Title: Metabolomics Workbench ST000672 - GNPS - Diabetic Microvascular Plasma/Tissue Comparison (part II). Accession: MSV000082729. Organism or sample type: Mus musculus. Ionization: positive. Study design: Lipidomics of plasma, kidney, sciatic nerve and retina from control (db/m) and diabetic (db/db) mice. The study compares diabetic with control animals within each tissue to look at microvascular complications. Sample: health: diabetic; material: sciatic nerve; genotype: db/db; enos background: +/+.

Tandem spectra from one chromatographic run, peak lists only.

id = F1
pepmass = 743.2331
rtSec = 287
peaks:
59.0634: 13
287.2382: 7
353.2218: 7
413.2437: 5
627.5173: 8
628.5329: 62
725.5587: 19
726.4946: 12
726.5381: 12
743.2368: 100

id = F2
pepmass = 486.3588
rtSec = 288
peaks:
88.1083: 5
88.1143: 17
88.1231: 5
155.0303: 1
425.3386: 12
426.3139: 3
426.3387: 52
486.3528: 100

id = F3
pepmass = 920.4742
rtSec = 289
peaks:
503.1833: 3
504.1920: 3
505.2002: 62
833.4356: 17
833.4669: 5
835.6946: 2
860.4624: 2
920.4691: 100

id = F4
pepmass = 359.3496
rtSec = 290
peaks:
88.1149: 17
89.1132: 6
155.1109: 6
230.0381: 7
239.1321: 7
257.9668: 14
267.2756: 8
298.9453: 11
341.3083: 21
342.0969: 100

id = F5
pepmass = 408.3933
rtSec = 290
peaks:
71.0882: 3
113.1334: 2
149.0232: 100
167.0344: 13
261.1472: 3
279.1596: 10
391.2850: 54
408.3927: 11

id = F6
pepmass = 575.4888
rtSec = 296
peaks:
292.2036: 3
445.3651: 3
515.3411: 11
558.4582: 100
575.4930: 25

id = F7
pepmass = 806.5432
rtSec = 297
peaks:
184.0719: 2
207.9983: 3
262.2520: 14
264.2690: 2
528.5109: 8
546.5231: 19
564.5269: 3
708.5709: 100
726.5823: 22
806.5341: 66

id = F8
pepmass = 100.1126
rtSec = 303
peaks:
53.0422: 4
55.0576: 100
58.0710: 3
83.0873: 77
100.1139: 84

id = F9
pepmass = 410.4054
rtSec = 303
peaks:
59.0659: 4
88.1132: 4
149.0227: 18
150.0258: 11
151.0259: 9
322.3048: 6
336.3246: 8
393.2855: 22
393.3755: 15
410.4052: 100

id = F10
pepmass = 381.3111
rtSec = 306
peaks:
88.1117: 7
133.1049: 6
173.0956: 14
195.1206: 5
245.2264: 12
260.9547: 10
280.0948: 9
298.1372: 8
339.2215: 7
381.3112: 100

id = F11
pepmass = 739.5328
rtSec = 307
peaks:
348.3233: 1
413.2521: 1
550.4890: 8
556.4642: 13
556.4854: 2
598.4960: 1
624.4941: 4
680.4613: 28
722.4703: 1
739.5302: 100

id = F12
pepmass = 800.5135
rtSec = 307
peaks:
149.0241: 21
391.2787: 51
392.2888: 70
393.2881: 45
523.4660: 21
541.4771: 17
713.4273: 23
720.5652: 27
741.4579: 14
800.5225: 100
